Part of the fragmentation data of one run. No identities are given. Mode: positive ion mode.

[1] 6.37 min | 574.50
-----
112.085|10
157.109|19
209.141|10
237.135|18
254.157|7
265.036|19
281.011|26
282.013|8
332.168|7
336.153|36
337.162|8
371.107|10
424.227|12
425.213|34
433.207|80
434.214|23
442.238|38
443.249|15
467.205|9
530.263|19
551.294|7
555.212|9
558.286|10
559.254|23
560.280|9
561.268|27
565.046|11
566.077|7
566.823|7
567.199|9
568.045|7
569.207|7
569.270|9
570.314|12
571.300|78
572.284|100
-----

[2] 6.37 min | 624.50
-----
147.061|7
221.083|15
227.075|7
265.033|19
266.996|7
281.013|14
281.045|9
355.070|47
356.074|16
357.070|11
400.981|9
464.220|6
552.317|6
567.044|6
594.267|18
595.260|7
602.324|24
603.322|8
608.298|14
609.279|10
610.184|90
611.187|40
611.292|100
612.181|40
612.293|31
613.188|31
613.287|13
614.179|8
614.236|6
614.345|8
615.166|6
615.213|6
618.359|13
-----

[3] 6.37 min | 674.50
-----
243.058|34
249.063|61
265.035|84
281.011|80
341.021|91
355.067|38
429.091|97
431.088|79
447.131|35
469.103|77
475.131|100
485.078|62
491.110|38
633.287|92
649.252|61
650.237|42
651.243|82
653.363|60
654.422|42
655.364|65
656.360|82
657.251|33
658.438|42
659.262|45
659.429|35
660.304|49
661.254|42
663.229|42
664.109|42
665.218|59
666.231|38
666.276|52
667.345|38
668.246|52
669.331|64
672.361|59
-----

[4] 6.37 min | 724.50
-----
243.053|35
249.057|25
265.035|49
281.010|86
475.125|22
491.115|19
507.097|17
543.062|15
565.043|42
589.311|92
590.325|45
633.271|28
634.307|17
701.198|35
703.449|26
704.270|22
704.323|34
705.328|23
706.384|55
706.820|30
707.324|21
707.373|24
707.831|15
708.267|26
710.202|19
710.339|18
711.170|27
713.313|28
714.831|22
716.332|100
716.826|82
717.177|50
717.347|33
718.193|21
-----

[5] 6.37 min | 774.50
-----
243.061|27
265.036|60
281.004|100
281.056|19
412.905|28
491.113|26
565.026|33
583.022|29
589.299|22
649.266|32
702.179|21
717.188|25
750.447|74
751.460|53
753.286|29
753.469|22
755.831|32
757.405|18
758.135|22
758.218|78
758.283|26
758.419|18
759.235|44
759.351|34
760.217|58
760.385|22
761.237|73
762.221|22
763.835|18
764.241|29
766.321|25
766.421|29
767.168|18
767.438|29
770.091|22
770.857|20
-----

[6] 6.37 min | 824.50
-----
243.054|58
265.029|41
281.010|100
281.046|18
355.061|19
549.064|42
565.042|33
611.287|19
624.984|29
717.171|48
733.170|23
772.862|39
777.116|22
791.146|22
793.116|26
802.980|31
805.815|18
806.441|22
807.105|49
809.146|31
810.360|18
810.486|42
812.364|27
813.378|18
816.379|18
816.869|18
819.368|27
819.827|40
820.172|18
821.280|22
-----

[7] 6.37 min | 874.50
-----
243.055|28
265.036|29
281.012|100
491.110|24
549.059|17
581.012|15
583.039|18
611.273|18
690.920|13
717.168|44
733.144|13
850.088|14
850.448|14
852.977|21
854.084|32
856.813|14
859.146|32
861.047|32
861.396|20
862.357|22
862.423|29
863.232|18
863.996|32
867.054|29
867.436|18
868.951|14
872.326|14
872.443|18
872.820|24
-----

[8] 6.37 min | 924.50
-----
265.039|50
281.007|81
283.012|26
429.095|23
565.025|27
717.182|33
799.167|21
823.697|22
871.042|22
900.993|31
902.426|51
902.743|23
903.983|23
906.268|28
907.035|69
907.267|46
907.434|23
908.148|74
908.293|43
908.796|100
909.034|52
909.243|34
910.067|23
912.682|23
912.810|43
913.143|29
914.036|35
914.439|23
917.245|40
918.271|23
920.729|29
922.022|34
-----

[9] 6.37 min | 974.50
-----
243.051|27
265.033|28
281.011|72
549.087|32
580.059|19
634.289|20
750.096|21
791.114|22
953.428|45
954.468|24
955.609|24
956.112|36
956.439|54
958.869|42
958.974|24
960.361|18
960.702|18
962.734|18
963.431|42
963.694|24
964.780|70
965.010|24
966.329|63
966.866|18
966.963|36
967.318|100
968.404|18
968.514|46
968.835|18
968.909|24
969.002|18
969.132|24
969.953|24
970.974|18
971.434|30
972.843|30
-----

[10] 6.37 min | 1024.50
-----
265.034|31
281.008|100
702.221|31
1001.264|52
1005.204|34
1007.280|38
1009.455|38
1009.984|60
1010.954|68
1012.526|68
1012.935|53
1019.476|45
1020.739|98
1022.771|98
1024.487|49
-----

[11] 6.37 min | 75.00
-----
50.016|3
51.024|5
53.002|18
53.038|4
55.055|3
56.048|4
59.051|100
60.047|13
60.082|6
61.029|3
65.039|5
66.047|4
67.055|3
69.047|19
70.064|4
72.081|3
-----

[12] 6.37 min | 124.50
-----
55.053|32
56.051|11
58.064|82
59.047|81
59.071|24
61.027|10
65.037|40
67.053|20
69.068|11
70.065|31
71.048|10
72.081|16
73.064|36
77.038|30
79.052|21
80.050|9
81.067|14
91.051|48
93.056|30
100.074|15
103.051|19
105.067|19
107.076|14
109.010|10
109.061|10
114.066|11
114.091|12
115.055|37
116.056|17
117.054|40
118.067|63
118.085|100
119.076|35
120.079|14
121.027|24
121.085|18
-----

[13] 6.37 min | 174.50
-----
70.065|4
91.055|14
98.061|4
103.052|5
105.071|4
115.055|33
116.060|12
117.060|29
118.066|89
119.070|18
120.079|6
121.029|3
121.086|3
124.051|6
126.091|5
127.056|7
128.052|5
129.063|3
130.066|9
131.068|3
132.081|5
133.065|5
135.047|4
142.067|17
143.074|49
144.080|44
145.085|8
146.061|100
147.064|15
149.024|10
157.078|4
159.091|4
162.112|5
163.039|5
170.061|22
171.067|4
-----

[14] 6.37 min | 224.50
-----
91.053|9
115.055|21
116.058|6
117.059|20
118.065|100
119.069|10
120.079|2
127.054|4
128.052|3
130.065|16
131.071|3
132.080|24
133.084|6
142.065|17
143.073|30
144.081|38
145.084|7
146.060|87
147.063|17
149.024|4
159.092|19
160.084|6
170.060|16
171.063|2
188.070|60
189.074|22
190.076|2
205.097|10
205.160|6
220.178|2
-----

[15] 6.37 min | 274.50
-----
87.044|3
89.060|7
103.040|3
120.082|4
121.028|3
121.086|3
131.072|3
133.086|14
146.060|3
147.064|3
149.024|100
150.026|7
151.100|2
163.098|2
177.111|2
188.073|2
195.119|4
205.089|7
207.126|8
209.105|4
217.101|2
221.107|4
239.150|24
240.152|4
253.129|10
258.113|2
261.134|21
262.137|3
263.137|3
265.037|9
270.287|3
-----

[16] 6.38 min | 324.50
-----
85.027|21
87.043|38
89.058|27
98.983|24
112.110|99
132.102|20
133.086|26
135.084|22
173.079|34
175.096|28
197.930|27
201.032|23
205.093|18
214.015|81
215.020|34
227.083|20
249.061|59
261.127|20
263.146|48
264.169|19
265.032|100
266.174|26
267.028|20
281.008|54
301.134|24
303.140|31
304.170|64
305.065|32
305.119|59
307.111|96
309.110|46
311.160|26
318.179|25
319.116|34
321.099|59
321.144|29
-----

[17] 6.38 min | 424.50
-----
111.043|3
119.050|3
136.060|4
144.080|6
145.083|3
146.058|23
147.061|5
149.020|4
170.058|4
185.115|4
188.069|100
189.074|16
203.120|3
205.097|53
206.097|7
207.030|6
221.083|5
227.077|23
228.083|4
249.060|5
265.034|4
281.013|4
281.093|3
282.051|3
331.157|7
341.027|3
347.140|4
385.190|4
404.219|3
407.188|11
408.184|4
410.225|5
411.138|4
416.210|5
417.220|6
421.169|5
-----

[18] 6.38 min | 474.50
-----
73.047|18
147.067|26
188.075|35
205.100|17
207.033|27
221.085|39
249.063|73
265.038|71
281.010|41
281.051|16
295.104|21
341.021|100
342.030|34
343.023|22
369.129|27
429.087|71
430.093|31
431.094|21
443.228|22
445.118|84
446.118|42
447.120|35
448.122|20
450.197|25
451.217|62
452.209|26
453.181|42
459.178|16
462.151|20
463.162|15
464.201|39
465.195|35
466.203|16
467.184|62
468.191|16
469.181|20
-----

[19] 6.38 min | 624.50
-----
221.087|19
243.052|6
265.035|11
266.998|14
281.015|20
281.050|9
295.103|10
355.070|46
356.075|20
357.070|14
415.048|9
419.161|8
431.168|7
447.188|9
490.076|7
549.073|12
567.046|6
569.289|6
594.282|13
602.327|24
603.319|8
608.295|9
610.191|85
611.193|56
611.285|100
612.179|37
612.294|30
613.177|16
613.260|16
614.190|13
614.338|9
615.156|7
615.273|7
616.217|7
617.410|19
619.376|7
-----

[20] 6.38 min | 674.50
-----
221.087|34
243.055|38
249.064|44
265.035|77
281.006|100
341.017|59
355.068|35
357.067|27
429.092|94
430.088|75
431.084|30
470.112|32
475.133|44
491.110|41
581.012|30
600.386|24
633.272|61
634.282|25
635.218|25
649.251|54
651.249|26
652.250|34
653.354|56
654.397|24
655.380|51
657.267|26
658.439|90
659.133|26
659.311|26
660.287|32
661.265|26
665.271|30
666.354|37
669.303|32
670.298|35
671.211|26
-----

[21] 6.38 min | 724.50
-----
243.054|20
249.065|27
265.033|49
281.010|59
475.137|21
491.122|13
589.313|100
590.313|37
633.264|33
634.356|14
701.189|27
701.271|16
701.320|25
702.214|24
702.296|25
702.388|18
703.255|19
705.110|19
706.284|22
706.408|32
706.830|22
707.316|22
707.829|22
708.220|26
708.977|19
710.448|32
714.374|29
716.327|78
716.841|45
717.177|39
717.331|19
717.361|16
717.831|29
719.181|26
719.380|31
720.163|13
-----

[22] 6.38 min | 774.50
-----
243.055|31
265.030|45
281.007|87
503.109|50
533.097|23
565.048|31
567.055|33
581.014|48
633.271|20
701.204|21
717.188|37
740.182|27
750.450|100
751.452|44
752.275|38
753.351|58
754.450|33
755.346|58
757.386|22
758.222|68
758.315|22
759.207|75
759.380|53
760.208|58
760.393|40
761.302|29
762.387|22
764.674|29
765.468|25
766.417|39
767.395|33
768.056|18
769.231|26
769.387|55
770.877|18
772.832|40
-----

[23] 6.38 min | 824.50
-----
243.051|25
265.030|40
281.007|100
398.915|18
565.034|28
567.043|34
589.292|16
627.044|26
633.289|15
701.214|22
711.149|17
717.159|24
719.185|24
792.812|29
795.841|18
801.276|33
803.316|18
807.081|47
808.930|26
810.336|18
810.441|44
810.943|22
813.521|33
814.394|18
814.595|15
815.337|15
819.161|17
819.571|15
819.851|41
819.997|15
820.207|15
820.348|22
-----

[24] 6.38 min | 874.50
-----
243.055|51
265.041|42
281.012|99
283.012|36
551.502|37
579.552|33
850.780|33
851.099|46
852.182|33
852.404|33
853.915|53
854.715|59
857.764|33
857.930|33
859.386|100
862.810|59
863.291|33
863.475|40
865.101|73
867.270|100
870.375|87
872.777|54
-----

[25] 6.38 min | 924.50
-----
281.010|100
549.059|36
565.037|50
627.203|19
649.261|29
717.199|41
725.212|21
733.147|21
804.966|27
814.859|22
837.225|22
846.954|22
852.330|22
855.896|22
858.824|39
870.367|22
901.266|23
902.844|34
903.240|46
905.402|29
906.269|26
906.334|78
907.295|84
908.033|23
908.988|29
909.080|23
909.327|23
909.384|34
911.024|34
912.180|23
913.195|29
913.494|58
917.382|40
919.445|23
922.002|46
922.971|32
-----

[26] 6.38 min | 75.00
-----
51.026|3
53.002|13
55.054|2
56.050|6
58.028|5
58.065|9
59.050|100
60.046|13
60.082|5
61.034|20
65.036|2
69.044|21
70.067|8
71.047|4
72.081|5
-----

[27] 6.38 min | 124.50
-----
55.055|19
58.066|61
59.050|55
59.073|15
61.033|14
65.040|38
67.055|11
70.065|12
72.080|15
73.065|36
77.039|26
78.035|12
79.054|13
81.071|12
83.083|8
90.054|19
91.056|43
93.034|9
93.058|20
95.085|8
97.101|9
107.074|13
108.079|11
109.011|11
111.081|8
114.067|12
114.091|10
115.055|37
116.056|13
117.059|35
118.067|45
118.088|100
119.089|13
121.031|22
121.096|14
122.097|13
-----

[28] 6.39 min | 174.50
-----
70.067|3
73.065|4
91.055|13
103.049|4
105.070|4
115.056|35
116.058|15
117.060|18
118.066|95
119.069|14
120.082|7
121.030|4
124.051|5
126.092|4
127.055|5
128.055|3
130.065|9
131.063|3
132.080|5
133.066|6
135.043|7
142.067|11
143.074|37
144.045|3
144.082|38
145.084|7
146.062|100
147.064|23
148.066|3
149.023|11
157.077|3
159.092|8
162.115|9
163.041|7
170.062|17
171.067|4
-----

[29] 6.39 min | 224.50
-----
91.055|9
103.056|2
115.054|21
116.056|6
117.058|20
118.065|82
119.068|12
120.079|2
127.054|4
128.052|4
130.065|18
131.069|5
132.081|24
133.085|6
142.065|17
143.073|31
144.081|38
145.084|6
146.060|100
147.063|17
149.025|4
159.092|21
160.095|3
170.060|17
171.063|3
188.070|62
189.075|22
190.075|3
205.097|12
205.160|4
206.097|2
-----

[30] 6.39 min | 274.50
-----
57.070|4
59.053|2
87.043|3
89.059|10
103.038|4
119.080|3
120.080|2
121.028|5
121.084|5
131.071|5
133.085|11
147.066|2
149.023|100
150.026|13
151.097|4
163.093|4
166.085|3
188.068|3
191.089|3
193.092|2
195.120|4
205.087|4
207.123|7
217.109|2
221.097|2
237.165|3
239.148|16
240.152|3
253.128|8
254.158|2
258.110|3
261.129|19
262.135|3
265.033|12
266.040|4
267.128|3
-----

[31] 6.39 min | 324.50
-----
87.042|26
89.060|15
112.112|71
133.085|16
135.079|12
141.009|11
144.082|11
166.086|13
173.081|17
175.032|15
175.092|15
183.112|11
197.930|12
214.017|55
215.026|13
217.102|16
227.089|14
249.060|37
263.145|28
265.033|37
266.172|16
281.007|20
289.059|12
301.130|29
303.140|27
304.169|28
305.063|20
305.121|40
305.154|22
306.050|16
307.113|100
309.111|18
313.186|16
317.112|25
319.126|14
321.092|60
-----

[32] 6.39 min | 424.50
-----
133.085|5
136.066|4
146.059|18
147.065|6
149.022|4
159.089|7
185.116|6
188.071|100
189.074|20
205.098|84
206.101|14
207.030|7
207.107|3
221.084|4
225.046|4
227.079|36
228.087|4
243.051|8
249.062|6
264.104|3
265.035|9
281.011|10
281.100|3
295.100|4
331.165|6
383.189|4
385.206|7
393.229|3
407.182|20
408.144|3
408.202|5
410.237|10
411.168|3
413.174|7
416.217|17
421.171|9
-----

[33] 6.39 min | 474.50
-----
73.045|15
147.065|44
188.070|20
205.095|14
207.029|34
221.082|26
223.079|14
249.059|71
265.033|71
281.008|23
281.051|21
295.102|17
309.150|14
324.980|19
341.016|100
342.016|24
343.017|34
369.122|22
370.126|20
429.085|53
430.091|13
431.083|35
445.115|78
446.111|55
447.118|27
450.194|20
451.209|73
452.210|32
453.162|52
454.171|22
462.157|19
465.188|50
466.194|18
467.190|42
468.199|20
469.164|15
-----

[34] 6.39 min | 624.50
-----
221.084|12
265.034|7
281.012|12
281.054|8
355.070|38
356.073|10
357.067|11
551.077|12
565.036|7
569.272|6
586.310|6
594.269|7
601.298|7
602.311|13
603.320|14
608.312|7
609.312|8
610.013|10
610.187|100
611.182|63
611.292|74
612.181|60
612.294|31
613.180|21
613.297|9
614.192|17
614.312|9
615.210|12
616.172|6
617.406|8
618.391|8
621.320|6
-----

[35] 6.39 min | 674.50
-----
243.051|27
249.062|42
265.032|58
281.008|100
341.010|38
355.066|41
429.086|44
431.081|43
475.133|29
486.076|19
491.103|24
549.063|35
565.039|23
611.305|28
633.273|45
649.241|32
651.224|20
653.367|51
654.376|65
655.270|22
655.351|57
656.376|25
658.244|21
658.429|28
659.292|32
662.353|23
663.426|26
665.215|53
665.325|27
666.984|18
668.329|21
669.331|31
670.342|39
671.278|19
672.342|33
672.459|18
-----

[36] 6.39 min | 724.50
-----
112.899|10
243.052|16
249.061|25
265.034|62
281.009|100
283.002|24
431.173|20
475.148|11
549.275|12
551.104|12
584.997|14
589.284|19
589.325|50
591.315|36
633.262|39
634.256|19
651.260|16
665.244|20
701.892|13
702.260|14
705.136|17
705.256|17
706.418|32
707.290|14
712.437|34
713.369|20
713.833|14
714.383|24
716.325|67
716.867|24
717.342|27
717.845|17
718.178|14
718.936|34
719.326|10
720.371|19
-----

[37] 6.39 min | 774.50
-----
243.051|29
265.035|36
281.008|89
283.007|18
299.049|15
355.086|17
475.143|20
476.143|15
549.050|20
551.046|24
565.027|23
567.048|16
589.343|46
633.275|41
649.218|17
702.161|24
717.193|32
750.455|63
751.319|24
751.463|34
753.249|32
754.912|19
756.886|25
758.212|100
759.200|38
759.265|19
760.222|19
761.227|22
762.213|25
763.028|16
765.155|16
766.411|21
766.450|22
768.401|16
770.419|30
772.304|25
-----

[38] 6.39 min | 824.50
-----
243.054|68
265.029|40
281.015|100
565.059|44
633.270|56
649.237|48
701.245|40
733.172|37
797.926|91
798.991|35
801.036|35
801.297|49
803.376|42
805.276|63
807.372|49
808.821|56
812.338|85
812.501|35
812.863|56
813.360|63
814.369|35
814.850|99
817.249|35
817.870|49
818.207|42
818.433|42
820.350|85
820.859|53
821.336|42
822.312|64
-----

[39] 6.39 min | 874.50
-----
243.059|30
265.039|66
274.098|22
281.011|100
283.003|36
416.889|23
549.061|45
559.116|21
565.041|48
581.015|35
633.287|28
717.173|48
719.004|24
720.186|24
803.220|25
851.077|33
852.458|52
853.251|30
855.146|72
856.764|26
856.860|30
860.856|40
861.532|33
864.636|59
866.206|26
866.435|39
867.229|46
868.369|66
871.072|40
871.386|53
872.335|50
872.827|59
-----

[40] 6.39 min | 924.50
-----
243.053|33
265.035|34
281.008|100
282.013|23
660.113|21
701.208|27
717.173|27
733.162|21
740.291|34
869.318|49
902.390|23
902.685|35
903.644|25
906.261|58
906.373|30
906.694|20
907.362|80
908.252|43
908.283|35
909.019|23
909.563|20
910.457|40
912.803|20
914.784|43
915.830|40
916.685|40
918.058|20
918.256|35
918.563|46
921.056|20
921.300|41
922.020|46
922.368|46
922.771|20
922.992|46
-----

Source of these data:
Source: Homo sapiens
MS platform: TripleTOF 5600+
Clinical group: NASH with hepatocellular carcinoma
Material: serum
Method: SWATH positive mode
Study: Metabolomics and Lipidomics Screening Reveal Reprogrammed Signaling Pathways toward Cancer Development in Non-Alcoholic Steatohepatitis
